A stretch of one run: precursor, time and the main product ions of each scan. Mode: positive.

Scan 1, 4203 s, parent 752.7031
+++ [>30%]: 479.4835,735.7183,392.2964,734.9325,563.5330,733.9058,453.4330 | ++ [10-30%]: 364.2355,481.3908,507.4591,389.2764,361.2871,535.5923,467.4250 | + [<10%]: 611.6217,694.8815,493.4698,390.2677,736.4017,577.6193,717.6621,693.7399,365.2776,391.4444,709.2701,733.0352,654.6237,692.5925

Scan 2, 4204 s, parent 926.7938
+++ [>30%]: 184.0705,95.0843,629.5326,109.0997,627.5200,628.5275,121.0995,601.5042,603.5159,602.5139,626.5111,135.1150,123.1151,107.0841,93.0687,600.4988 | ++ [10-30%]: 263.2338,149.1302,96.0876,133.0993,97.1000,122.1026,163.1454,161.1301,119.0840,110.1030,306.0031,265.2491

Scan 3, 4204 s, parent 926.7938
+++ [>30%]: 909.8472 | ++ [10-30%]: 627.6415,599.5349,629.6077,908.7545,671.5747,645.5640 | + [<10%]: 628.6248,626.6155,602.5728,603.5714,579.6119,891.9337,601.6118,600.6584,867.7532,625.5621,577.6628,631.6713,630.7120,910.7722,548.6055,580.6496,605.6902,351.3442,576.6980,578.6025,623.6503

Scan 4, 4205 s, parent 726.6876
+++ [>30%]: 709.5956,708.8004,667.5065,364.2625 | ++ [10-30%]: 666.6119,668.6232,537.5938,363.3889,628.5392,717.5085,585.5841,481.4783 | + [<10%]: 427.4328,596.4912,362.3524,488.3965,707.8464,473.4933,683.7413,710.7877,691.8766,655.7146,409.3675,538.5263,366.3533,341.0386,649.5140,654.1802

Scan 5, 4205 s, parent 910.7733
+++ [>30%]: 184.0707,589.5101,95.0844 | ++ [10-30%]: 121.0996,109.0998,203.1765,119.0840,135.1150,133.0993,91.0531,339.2841,611.4943,131.0838,577.5106,185.0742,105.0685,563.4946,93.0687,107.0842,123.1152,625.5109,97.1000,325.2694 | + [<10%]: 117.0683,265.2489,269.2231,147.1149,145.0991

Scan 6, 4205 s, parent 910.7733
+++ [>30%]: 892.8802,891.8617,603.5729,854.4850,628.6942,630.7294,600.4601 | ++ [10-30%]: 850.6956,627.5260,851.6514,909.2485,625.7074,604.7162,632.5614,893.7482,602.7448,879.4515,811.9258,650.5411,629.6524,590.6985,826.9188,655.3202,712.6311,698.5669,237.1071,548.7405,683.5945

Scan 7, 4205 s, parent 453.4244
+++ [>30%]: 95.0844,155.1410,453.4250,109.0999,137.1306 | ++ [10-30%]: 327.0726,97.0997,368.8774,173.1522,369.1156 | + [<10%]: 123.1153,207.9723,213.1824,317.7948,111.1146,316.8775,350.8677,210.9092,379.1696

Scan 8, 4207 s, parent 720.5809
+++ [>30%]: 183.9939 | + [<10%]: 702.8040,703.7329,660.7754,579.6100,605.6431,185.0295,594.4813,593.4349,701.7350,482.4771

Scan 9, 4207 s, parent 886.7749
+++ [>30%]: 589.5104,587.4952,601.5106,184.0707,95.0844 | ++ [10-30%]: 109.0999,121.0997,135.1150,265.2492,123.1153,263.2333,251.2336,97.1001,615.5264,149.1304,599.4965 | + [<10%]: 573.4818,137.1307,163.1457,107.0842,93.0687,111.1155,561.4780,151.1462,339.2847,245.2233,233.2230,247.2392

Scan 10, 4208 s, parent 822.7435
+++ [>30%]: 184.0706 | ++ [10-30%]: 549.4794,523.4641,577.5105 | + [<10%]: 551.4946,95.0845,109.0998,563.4944,124.9981,97.0999,265.2483,135.1148,111.1155,239.2332,763.5552,146.9801,185.0738,537.4800,137.1301,121.0993,123.1145,535.4686,313.2703

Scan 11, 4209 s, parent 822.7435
+++ [>30%]: 822.7383,549.6292,763.8900,523.5535,577.6549,565.6122 | ++ [10-30%]: 805.8367,794.9683,551.4434,563.6395,804.4927,566.6709,569.2150,522.0199,735.7344 | + [<10%]: 697.6537,605.7269,806.5315,458.2665,508.2810,184.0370,510.5698,716.7587,622.5331,798.9435,808.3461,778.7581,604.9431

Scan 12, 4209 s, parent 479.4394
+++ [>30%]: 97.0999,111.1153 | ++ [10-30%]: 95.0843,479.4403,109.0998,155.1406,123.1151 | + [<10%]: 137.1304,125.1306,213.1819,135.1150,121.0999,107.0840,173.1504,93.0687,424.6915,152.9308,331.1929,455.3125,190.0248,229.9958,172.1788,95.0057,380.9755

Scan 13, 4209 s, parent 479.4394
+++ [>30%]: 307.2883,289.2611 | ++ [10-30%]: 109.1145,197.2205,205.1887,123.1107,149.1545,137.1503,177.1209,461.4979,163.0996 | + [<10%]: 191.0772,125.1175,165.0803,121.1362,179.2132,151.1893,247.3116,213.2528,233.2783,219.2329,225.2074,193.1725,195.1730,335.4040,265.2423,281.1956,263.2269

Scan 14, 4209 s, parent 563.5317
+++ [>30%]: 95.0844,97.1000,109.0998,111.1154,121.0996,135.1150,123.1153 | ++ [10-30%]: 137.1306,149.1305,251.2334,265.2491,125.1306,239.2338,107.0842,93.0687,151.1461 | + [<10%]: 247.2383,163.1460,233.2231,225.2183,165.1613,99.0789,139.1099,111.0792,153.1250,237.2183,191.1764,177.1602

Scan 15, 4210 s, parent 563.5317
+++ [>30%]: 313.2378,327.3669,251.2482,265.2701 | ++ [10-30%]: 247.2677,225.1491,135.0925,489.5683,299.3078,239.2063,219.2720,123.1302,151.1208,297.2031,191.2177,490.3426,137.1802 | + [<10%]: 341.3958,177.1458,266.2837,321.3417,507.5758,253.2914,252.2606,233.2364,339.2810,221.2114,499.1762

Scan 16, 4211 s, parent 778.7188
+++ [>30%]: 760.9034,654.8071,498.2704,540.0974,607.7234,722.4491 | ++ [10-30%]: 719.7157,521.4950,579.6196,523.6096,740.6555,276.2732,184.0350,518.9554,636.9480,638.9122,655.7023,541.6379,762.0714 | + [<10%]: 773.3263

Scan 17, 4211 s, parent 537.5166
+++ [>30%]: 95.0843,109.0998,282.2750,123.1152,299.3016,97.1000 | ++ [10-30%]: 137.1306,281.2912,299.0577,239.2327,111.1152,416.0316,225.2183,282.0474,149.0429,284.9550,281.0469,300.0580,125.1305 | + [<10%]: 151.1458,221.0826,345.9700,297.2745,207.2087,165.1618,221.2245,415.0327,99.0792

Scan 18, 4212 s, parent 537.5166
+++ [>30%]: 225.1630,239.2453,281.2542,211.2210 | ++ [10-30%]: 137.1460,253.2112,151.0970,481.2295,517.5294,282.2768,150.0652,221.2068 | + [<10%]: 319.3245,331.2168,127.1300,519.3120,471.6856,207.2490,518.2600,125.0651,113.1404,347.2477,424.1156,165.0325,157.1563,387.3665,520.1371,178.9027

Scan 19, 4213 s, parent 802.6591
+++ [>30%]: 184.0431,784.8621 | ++ [10-30%]: 574.5225,314.2739,546.5648,550.4316,745.3502,569.2837,549.2451 | + [<10%]: 752.7971,573.4026,545.5613,297.0367,759.5408,766.9041,728.6208

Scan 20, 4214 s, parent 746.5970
+++ [>30%]: 184.0266 | ++ [10-30%]: 605.6090 | + [<10%]: 727.7981,728.8087,729.6530,547.4517,703.6262,185.0858,321.3917,482.3935,715.8245

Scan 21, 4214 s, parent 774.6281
+++ [>30%]: 756.9231,184.0347,758.7295 | ++ [10-30%]: 630.7799,731.6403,713.9023,250.2675,755.9825,633.6503,645.5535,739.6541,714.5767,462.4691,503.4602,629.2608 | + [<10%]: 742.9087,748.1462,497.6701,551.2936,393.2975

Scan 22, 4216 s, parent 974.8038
+++ [>30%]: 629.5662,957.8807,653.5756 | ++ [10-30%]: 627.5605,675.6372,649.6423,647.6158 | + [<10%]: 625.5344,311.2441,957.1864,939.6322,677.6880,655.6534,651.6229,671.7534,673.5728,339.3338,623.7250,958.9076,631.6750,341.2487,367.2885,293.1613,887.5967,630.6783,269.2630,287.3099,916.9271

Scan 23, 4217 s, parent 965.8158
+++ [>30%]: 947.9337,905.8203,661.6091,947.1196 | ++ [10-30%]: 948.9835,681.5732,662.8313,919.8750,902.7717,959.7635,937.4688,929.8485,636.5935,842.5570,645.6793,858.1189,956.2556,656.4402 | + [<10%]: 561.5903,660.8347,360.0754,601.6656,934.1473,907.6438,575.6174,909.6943,743.8567,880.6348

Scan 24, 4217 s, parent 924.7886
+++ [>30%]: 625.5101,95.0844,603.5261,109.0998,575.4956,339.2846,121.0995,135.1150,627.5252,651.5253,577.5106,265.2490,601.5102,133.0993,184.0707,123.1153,93.0687,119.0841 | ++ [10-30%]: 97.0999,105.0685,107.0842,203.1765,149.1304,131.0838,147.1148,91.0531,161.1303,145.0991

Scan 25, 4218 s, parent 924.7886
+++ [>30%]: 907.7856,603.5562 | ++ [10-30%]: 625.5568,577.5282,651.5554,575.5555 | + [<10%]: 627.5320,601.5556,889.8093,653.6697,599.5906,339.3176,313.1870,629.5460,908.7535,287.2932,623.6615,315.3224,597.6261

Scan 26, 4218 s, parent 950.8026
+++ [>30%]: 651.5241,95.0843,601.5099,653.5400,109.0997,121.0995,135.1148,265.2487,603.5252,93.0686,119.0840,133.0992,107.0841 | ++ [10-30%]: 105.0685,339.2845,131.0837,91.0531,97.1000,123.1152,149.1303,627.5233,147.1148,145.0989,161.1302,203.1764,263.2330,315.2635,175.1456

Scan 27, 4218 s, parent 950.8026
+++ [>30%]: 933.8236,651.5277 | ++ [10-30%]: 601.6556,603.5472,653.5728 | + [<10%]: 915.7833,605.5892,604.5920,627.5494,629.6189,625.5249,934.8566,655.5980,339.2675,313.3251,315.2210,623.5746,599.6179,652.5267,628.5867,337.3432

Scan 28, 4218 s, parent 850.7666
+++ [>30%]: 551.4863,550.4825,184.0705,577.5044,605.5318,579.5170 | ++ [10-30%]: 549.4797,578.5143,95.0843,576.4980,604.5294,109.0998,265.2488,266.2525,135.1149,97.0999,121.0995,123.1152 | + [<10%]: 111.1153,237.2172,149.1303,110.1030,137.1305,211.2020,575.4940,247.2386,96.0876,136.1180

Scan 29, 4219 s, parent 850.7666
+++ [>30%]: 551.5626,550.5903,577.5829,833.8275,579.6052,605.5961,578.6040,549.5754 | ++ [10-30%]: 604.6091,576.5780 | + [<10%]: 575.5962,603.6324,791.6780,538.6909,537.6517,832.8622,552.6127,522.6107,523.5392,815.8641,553.6528,834.6868,565.6847

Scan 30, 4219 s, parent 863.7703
+++ [>30%]: 845.8617,533.4380,525.4974,543.5394,609.5977,551.5667,505.4926,607.6351,569.5851,789.9460,621.5622,535.5137,511.4405,805.8248 | ++ [10-30%]: 597.4835,581.6459,339.1653,591.6354,553.5959,313.1904,561.9801,847.4868,534.7404,281.0936,475.4445,561.1576,477.4509,593.5682

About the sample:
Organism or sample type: Homo sapiens
Instrument: LTQ Orbitrap Velos
Preparation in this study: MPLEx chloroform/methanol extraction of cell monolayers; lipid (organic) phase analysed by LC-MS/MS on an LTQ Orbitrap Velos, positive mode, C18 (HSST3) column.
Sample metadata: strain: Calu-3; extract: MPLEx chloroform/methanol, organic phase (lipids); treatment: pandemic H1N1 influenza virus (Cal04); time: 7 h; material: cultured lung cells, lipid extract; method: lipidomics LC-MS/MS, positive mode, C18 column, LTQ Orbitrap Velos
Study: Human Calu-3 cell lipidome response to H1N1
